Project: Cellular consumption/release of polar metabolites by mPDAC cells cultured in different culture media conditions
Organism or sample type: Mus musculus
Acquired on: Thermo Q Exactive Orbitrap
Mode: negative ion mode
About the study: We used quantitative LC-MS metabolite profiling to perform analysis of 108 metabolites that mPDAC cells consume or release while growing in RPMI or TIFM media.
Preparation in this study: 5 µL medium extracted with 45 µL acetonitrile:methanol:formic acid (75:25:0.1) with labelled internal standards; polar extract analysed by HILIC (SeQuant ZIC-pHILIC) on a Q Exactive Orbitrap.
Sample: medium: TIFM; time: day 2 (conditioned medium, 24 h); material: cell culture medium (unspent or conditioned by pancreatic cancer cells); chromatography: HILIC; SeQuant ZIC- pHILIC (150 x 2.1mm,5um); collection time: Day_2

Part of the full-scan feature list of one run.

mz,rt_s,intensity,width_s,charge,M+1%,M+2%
136.045,13,3.9e4,19,-,-,-
76.971,16,9.7e4,10,-,-,-
96.978,20,1.2e5,22,-,-,-
115.005,21,3.7e4,30,-,-,-
334.931,23,2.0e4,7,-,-,-
141.925,30,4.4e4,45,-,-,-
94.978,31,3.2e4,23,-,-,-
96.978,32,1.3e5,26,-,-,-
159.479,40,2.7e4,9,-,-,-
136.045,41,2.6e4,6,-,-,-
423.910,42,2.5e4,7,-,-,-
159.474,46,3.0e4,34,-,-,-
134.974,46,2.2e4,83,-,-,-
93.010,47,2.7e4,9,-,-,-
115.005,48,3.6e4,11,-,-,-
104.005,53,2.3e4,55,-,-,-
414.879,53,2.2e4,85,-,-,-
337.901,53,2.2e4,34,-,-,-
94.985,54,3.1e4,13,-,-,-
87.009,55,2.8e4,17,-,-,-
334.945,60,2.2e4,7,-,-,-
94.978,63,3.5e4,9,-,-,-
423.920,63,2.7e4,10,-,-,-
115.005,66,3.5e4,15,-,-,-
76.971,68,1.3e5,26,-,-,-
423.942,74,3.4e4,6,-,-,-
152.004,76,4.5e4,5,-,-,-
127.012,76,3.2e4,9,-,-,-
637.894,79,2.3e4,15,-,-,-
252.886,80,5.3e4,97,-,-,-
154.949,81,4.1e4,95,-,-,-
115.005,81,3.0e4,13,-,-,-
423.942,88,3.1e4,5,-,-,-
137.942,91,2.8e4,23,-,-,-
96.978,93,1.3e5,75,-,-,-
91.031,96,4.4e4,14,-,-,-
93.010,96,3.4e4,6,-,-,-
411.093,97,4.6e4,61,-,-,-
107.935,97,2.0e4,24,-,-,-
105.937,103,3.5e4,83,-,-,-
208.936,104,5.3e4,6,-,-,-
210.933,104,2.6e4,12,-,-,-
141.925,106,5.0e4,50,-,-,-
133.993,106,3.6e4,11,-,-,-
132.869,106,3.3e4,5,-,-,-
127.012,106,2.9e4,4,-,-,-
136.045,106,2.6e4,29,-,-,-
875.670,108,1.5e5,22,-,-,-
824.648,108,9.1e4,8,-,-,-
134.896,108,5.2e4,5,-,-,-
784.642,108,4.3e4,5,-,-,-
98.526,108,2.8e4,5,-,-,-
797.637,109,1.9e5,13,-,-,-
904.696,109,1.2e5,12,-,-,-
906.712,109,1.1e5,13,-,-,-
874.659,109,9.8e4,9,-,-,-
809.693,109,5.9e4,7,-,-,-
828.678,109,5.0e4,5,-,-,-
86.406,109,3.5e4,5,-,-,-
856.676,110,2.5e5,19,-,-,-
785.645,110,2.0e5,15,-,-,-
878.689,110,1.4e5,30,-,-,-
159.478,110,1.3e5,5,-,-,-
316.183,110,9.8e4,8,-,-,-
708.598,110,8.6e4,5,-,-,-
86.407,110,4.2e4,6,-,-,-
881.679,111,2.0e5,20,-,-,-
826.664,111,1.2e5,11,-,-,-
775.627,111,1.0e5,9,-,-,-
165.042,112,1.5e5,10,-,-,-
797.738,112,1.1e5,12,-,-,-
915.609,112,1.0e5,11,-,-,-
811.709,113,1.6e5,9,-,-,-
255.277,113,1.1e5,9,-,-,-
611.495,113,1.0e5,7,-,-,-
88.765,113,9.6e4,9,-,-,-
74.234,113,7.5e4,5,-,-,-
712.586,115,2.4e5,15,-,-,-
321.213,115,2.4e5,13,-,-,-
395.248,115,2.3e5,9,-,-,-
167.031,115,1.5e5,6,-,-,-
256.742,115,1.5e5,14,-,-,-
138.031,115,1.4e5,8,-,-,-
334.970,115,1.4e5,8,-,-,-
662.409,115,1.4e5,7,-,-,-
188.418,115,1.3e5,16,-,-,-
77.288,115,1.3e5,14,-,-,-
85.179,115,1.3e5,16,-,-,-
312.353,115,1.2e5,8,-,-,-
115.978,115,1.1e5,5,-,-,-
81.553,115,1.1e5,13,-,-,-
261.031,115,1.1e5,7,-,-,-
98.816,115,1.0e5,8,-,-,-
137.984,115,1.0e5,8,-,-,-
105.986,115,1.0e5,7,-,-,-
159.471,115,1.0e5,16,-,-,-
89.206,115,9.9e4,6,-,-,-
119.313,115,9.6e4,12,-,-,-
74.213,115,7.7e4,5,-,-,-
70.818,116,2.2e5,17,-,-,-
752.644,116,2.2e5,13,-,-,-
210.349,116,1.9e5,14,-,-,-
433.158,116,1.9e5,15,-,-,-
457.230,116,1.7e5,21,-,-,-
255.195,116,1.6e5,7,-,-,-
751.635,116,1.6e5,20,-,-,-
411.496,116,1.4e5,14,-,-,-
755.664,116,1.3e5,26,-,-,-
586.766,116,1.3e5,16,-,-,-
271.327,116,1.3e5,7,-,-,-
85.192,116,1.2e5,8,-,-,-
667.583,116,1.1e5,8,-,-,-
115.603,116,1.1e5,16,-,-,-
94.773,116,1.1e5,15,-,-,-
224.238,116,1.1e5,7,-,-,-
138.023,116,1.0e5,9,-,-,-
162.540,116,1.0e5,21,-,-,-
144.137,116,9.6e4,19,-,-,-
227.529,116,9.5e4,13,-,-,-
205.874,116,9.3e4,9,-,-,-
79.105,116,8.6e4,7,-,-,-
329.091,116,8.3e4,21,-,-,-
780.666,117,2.0e5,7,-,-,-
327.236,117,2.0e5,14,-,-,-
796.627,117,1.7e5,18,-,-,-
585.515,117,1.6e5,13,-,-,-
159.417,117,1.6e5,15,-,-,-
655.468,117,1.5e5,16,-,-,-
436.950,117,1.4e5,14,-,-,-
312.301,117,1.4e5,7,-,-,-
216.295,117,1.4e5,9,-,-,-
360.118,117,1.4e5,16,-,-,-
136.087,117,1.3e5,13,-,-,-
92.471,117,1.3e5,21,-,-,-
168.752,117,1.3e5,13,-,-,-
279.166,117,1.3e5,9,-,-,-
138.036,117,1.2e5,7,-,-,-
184.704,117,1.2e5,16,-,-,-
221.007,117,1.2e5,21,-,-,-
165.602,117,1.2e5,16,-,-,-
74.219,117,1.2e5,13,-,-,-
90.031,117,1.1e5,14,-,-,-
245.159,117,1.1e5,15,-,-,-
152.924,117,1.1e5,17,-,-,-
158.589,117,1.1e5,19,-,-,-
211.733,117,1.1e5,19,-,-,-
97.521,117,1.1e5,16,-,-,-
109.794,117,1.1e5,9,-,-,-
74.210,117,1.0e5,16,-,-,-
192.224,117,1.0e5,9,-,-,-
150.205,117,9.9e4,20,-,-,-
125.902,117,9.9e4,16,-,-,-
313.081,117,9.2e4,12,-,-,-
123.869,117,9.0e4,9,-,-,-
119.947,117,8.5e4,9,-,-,-
353.203,117,8.4e4,13,-,-,-
340.594,117,8.4e4,7,-,-,-
613.548,118,2.3e5,8,-,-,-
376.318,118,2.2e5,17,-,-,-
865.187,118,2.0e5,17,-,-,-
640.407,118,1.9e5,12,-,-,-
662.389,118,1.9e5,15,-,-,-
270.254,118,1.8e5,13,-,-,-
523.371,118,1.8e5,14,-,-,-
239.142,118,1.6e5,63,-,-,-
294.402,118,1.6e5,15,-,-,-
271.320,118,1.6e5,13,-,-,-
159.533,118,1.6e5,10,-,-,-
192.244,118,1.4e5,16,-,-,-
301.904,118,1.4e5,15,-,-,-
85.202,118,1.3e5,8,-,-,-
133.056,118,1.3e5,19,-,-,-
179.925,118,1.2e5,14,-,-,-
384.524,118,1.2e5,19,-,-,-
99.419,118,1.1e5,13,-,-,-
264.922,118,1.0e5,22,-,-,-
130.847,118,9.9e4,21,-,-,-
107.594,118,9.8e4,13,-,-,-
121.235,118,9.6e4,14,-,-,-
176.458,118,9.5e4,17,-,-,-
86.022,118,9.3e4,20,-,-,-
96.133,118,9.1e4,15,-,-,-
93.443,118,9.1e4,13,-,-,-
140.835,118,9.0e4,10,-,-,-
75.478,118,8.7e4,17,-,-,-
80.141,118,7.1e4,14,-,-,-
423.937,119,1.9e5,17,-,-,-
350.362,119,1.9e5,16,-,-,-
159.535,119,1.8e5,9,-,-,-
283.312,119,1.4e5,19,-,-,-
128.692,119,1.3e5,19,-,-,-
232.614,119,1.2e5,20,-,-,-
237.872,119,1.2e5,17,-,-,-
161.540,119,1.1e5,12,-,-,-
141.648,119,1.0e5,13,-,-,-
197.528,119,1.0e5,19,-,-,-
88.799,119,1.0e5,15,-,-,-
98.940,119,9.7e4,14,-,-,-
98.779,119,9.2e4,14,-,-,-
109.795,119,9.0e4,14,-,-,-
167.008,119,8.7e4,16,-,-,-
88.771,119,8.1e4,9,-,-,-
392.269,120,2.4e5,21,-,-,-
340.206,120,2.2e5,16,-,-,-
271.289,120,2.1e5,13,-,-,-
283.140,120,2.0e5,13,-,-,-
124.008,120,1.8e5,21,-,-,-
169.100,120,1.8e5,21,-,-,-
463.840,120,1.8e5,7,-,-,-
281.145,120,1.6e5,7,-,-,-
469.738,120,1.4e5,8,-,-,-
255.280,120,1.4e5,12,-,-,-
337.208,120,1.4e5,13,-,-,-
254.238,120,1.3e5,12,-,-,-
230.306,120,1.3e5,13,-,-,-
115.965,120,1.2e5,10,-,-,-
296.292,120,1.1e5,9,-,-,-
340.949,120,1.1e5,16,-,-,-
250.850,120,1.1e5,15,-,-,-
115.959,120,1.0e5,8,-,-,-
113.227,120,1.0e5,10,-,-,-
138.012,120,1.0e5,10,-,-,-
78.090,120,8.6e4,17,-,-,-
97.989,120,8.0e4,14,-,-,-
309.177,122,2.5e5,13,-,-,-
297.246,122,2.0e5,13,-,-,-
401.312,122,1.7e5,10,-,-,-
385.182,122,1.6e5,15,-,-,-
271.230,122,1.6e5,12,-,-,-
253.220,122,1.5e5,9,-,-,-
410.225,122,1.4e5,14,-,-,-
279.129,122,1.4e5,6,-,-,-
146.693,122,1.2e5,10,-,-,-
149.316,122,1.1e5,16,-,-,-
74.844,122,1.1e5,21,-,-,-
138.026,122,8.2e4,21,-,-,-
93.007,122,8.0e4,9,-,-,-
115.922,122,7.4e4,10,-,-,-
241.219,123,2.5e5,17,-,-,-
637.918,123,2.0e5,14,-,-,-
301.241,123,1.9e5,14,-,-,-
355.269,123,1.6e5,19,-,-,-
255.108,123,1.5e5,6,-,-,-
449.154,123,1.3e5,12,-,-,-
216.297,123,1.2e5,8,-,-,-
138.008,123,1.2e5,10,-,-,-
269.273,123,1.0e5,10,-,-,-
90.447,123,6.5e4,6,-,-,-
700.445,124,1.2e5,7,-,-,-
159.538,124,1.1e5,14,-,-,-
375.268,124,1.0e5,7,-,-,-
104.414,124,9.6e4,16,-,-,-
74.213,124,8.5e4,8,-,-,-
169.819,124,6.9e4,12,-,-,-
257.178,125,1.9e5,8,-,-,-
229.056,125,1.8e5,9,-,-,-
269.214,125,1.2e5,12,-,-,-
797.637,125,1.2e5,8,-,-,-
255.209,125,1.1e5,10,-,-,-
236.098,125,1.0e5,7,-,-,-
287.175,125,8.6e4,10,-,-,-
248.584,125,7.5e4,8,-,-,-
205.874,125,7.0e4,14,-,-,-
479.289,125,6.4e4,13,-,-,-
349.279,126,1.4e5,19,-,-,-
482.298,126,1.1e5,8,-,-,-
857.688,126,9.9e4,5,-,-,-
390.290,126,6.2e4,12,-,-,-
159.479,127,2.1e5,7,-,-,-
199.172,127,1.8e5,14,-,-,-
332.908,129,6.4e4,7,-,-,-
113.227,129,4.8e4,14,-,-,-
112.053,130,8.5e4,13,-,-,-
181.056,130,6.6e4,9,-,-,-
124.003,130,6.1e4,11,-,-,-
98.808,130,5.9e4,8,-,-,-
115.966,130,5.2e4,11,-,-,-
159.487,130,4.4e4,5,-,-,-
499.359,131,1.5e5,20,-,-,-
451.258,131,1.4e5,34,-,-,-
159.481,131,1.1e5,12,-,-,-
553.740,131,6.5e4,7,-,-,-
255.269,131,6.0e4,9,-,-,-
256.745,131,5.2e4,6,-,-,-
556.331,132,1.7e5,18,1,39,-
544.352,132,9.4e4,11,-,-,-
875.669,132,8.3e4,13,-,-,-
374.284,132,4.6e4,5,-,-,-
85.184,132,3.8e4,6,-,-,-
187.136,132,3.3e4,13,-,-,-
220.064,133,2.3e5,9,-,-,-
216.058,133,2.1e5,7,-,-,-
165.042,133,1.4e5,15,-,-,-
80.012,133,1.0e5,286,-,-,-
183.969,133,8.3e4,255,-,-,-
201.025,133,7.1e4,9,-,-,-
668.064,133,6.9e4,13,-,-,-
775.625,133,6.3e4,7,-,-,-
437.243,133,5.9e4,7,-,-,-
253.147,133,5.7e4,11,-,-,-
168.752,133,4.8e4,12,-,-,-
501.375,133,4.7e4,15,-,-,-
105.986,133,4.7e4,12,-,-,-
107.594,133,3.6e4,12,-,-,-
539.256,134,7.3e4,25,-,-,-
546.368,134,4.8e4,8,-,-,-
586.761,134,3.8e4,15,-,-,-
473.353,134,3.6e4,9,-,-,-
511.225,136,1.2e5,22,1,36,-
797.737,136,6.5e4,11,-,-,-
219.068,136,5.7e4,5,-,-,-
137.968,137,4.7e4,6,-,-,-
88.767,137,2.2e4,7,-,-,-
857.687,138,5.2e4,9,-,-,-
221.084,138,4.8e4,13,-,-,-
244.967,138,4.7e4,9,-,-,-
211.733,138,3.5e4,12,-,-,-
138.021,138,3.3e4,14,-,-,-
279.126,138,3.1e4,8,-,-,-
307.169,138,2.4e4,14,-,-,-
85.201,138,2.3e4,6,-,-,-
152.004,139,6.3e4,9,-,-,-
606.418,139,3.8e4,11,-,-,-
101.025,139,3.3e4,41,-,-,-
224.220,139,2.8e4,7,-,-,-
540.258,139,2.1e4,15,-,-,-
148.954,140,2.3e5,9,-,-,-
448.311,140,9.9e4,13,1,36,-
255.193,140,6.8e4,8,-,-,-
427.266,140,5.6e4,12,-,-,-
401.312,140,5.5e4,9,-,-,-
403.023,140,5.2e4,12,-,-,-
238.110,140,4.9e4,19,-,-,-
127.012,140,4.2e4,8,-,-,-
131.036,140,3.7e4,19,-,-,-
177.094,140,3.2e4,12,-,-,-
242.178,141,1.0e5,9,-,-,-
91.031,141,6.0e4,14,-,-,-
156.068,141,5.7e4,14,-,-,-
225.010,141,4.3e4,11,-,-,-
749.602,141,4.1e4,11,-,-,-
141.093,141,2.9e4,12,-,-,-
125.901,141,2.9e4,14,-,-,-
134.896,141,2.8e4,17,-,-,-
450.261,141,2.5e4,7,-,-,-
721.570,143,3.6e4,8,-,-,-
227.131,143,3.5e4,26,-,-,-
255.213,143,3.4e4,8,-,-,-
783.586,143,2.7e4,5,-,-,-
104.004,143,2.4e4,34,-,-,-
188.008,143,2.4e4,6,-,-,-
117.057,143,2.3e4,14,-,-,-
179.036,144,2.0e5,7,-,-,-
275.152,144,5.1e4,8,-,-,-
637.928,144,4.1e4,6,-,-,-
132.869,144,2.8e4,20,-,-,-
159.540,144,2.5e4,16,-,-,-
232.614,144,2.4e4,9,-,-,-
159.086,145,1.8e5,11,-,-,-
164.979,145,1.4e5,11,-,-,-
513.333,145,4.3e4,11,-,-,-
98.026,145,3.7e4,11,-,-,-
281.062,145,2.5e4,14,-,-,-
129.093,146,1.8e5,8,-,-,-
76.971,146,1.1e5,41,-,-,-
194.990,146,6.4e4,11,-,-,-
159.104,146,5.2e4,7,-,-,-
565.256,146,4.8e4,17,-,-,-
185.966,146,3.5e4,24,-,-,-
243.126,146,2.9e4,11,-,-,-
469.732,146,2.2e4,24,-,-,-
156.079,146,2.0e4,11,-,-,-
229.110,147,4.5e4,7,-,-,-
195.032,147,3.6e4,6,-,-,-
417.271,147,2.0e4,10,-,-,-
374.225,149,7.8e4,7,-,-,-
285.128,149,7.7e4,6,-,-,-
154.089,149,7.1e4,13,-,-,-
231.126,149,6.3e4,7,-,-,-
171.104,149,4.0e4,10,-,-,-
333.114,149,3.9e4,7,-,-,-
376.222,149,3.6e4,10,-,-,-
301.123,149,3.0e4,8,-,-,-
165.021,149,2.7e4,31,-,-,-
401.311,149,2.5e4,13,-,-,-
487.309,149,2.1e4,9,-,-,-
207.014,150,2.3e5,10,1,9,-
338.248,150,2.1e5,8,1,19,-
115.077,150,1.4e5,7,-,-,-
185.029,150,1.0e5,8,-,-,-
401.243,150,9.3e4,8,1,21,-
215.094,150,9.1e4,8,-,-,-
400.249,150,7.4e4,10,-,-,-
165.057,150,6.2e4,5,-,-,-
190.146,150,4.9e4,8,-,-,-
172.072,150,4.3e4,10,-,-,-
149.062,150,4.1e4,8,-,-,-
213.079,150,4.0e4,7,-,-,-
175.099,150,3.9e4,6,-,-,-
201.115,150,3.9e4,30,-,-,-
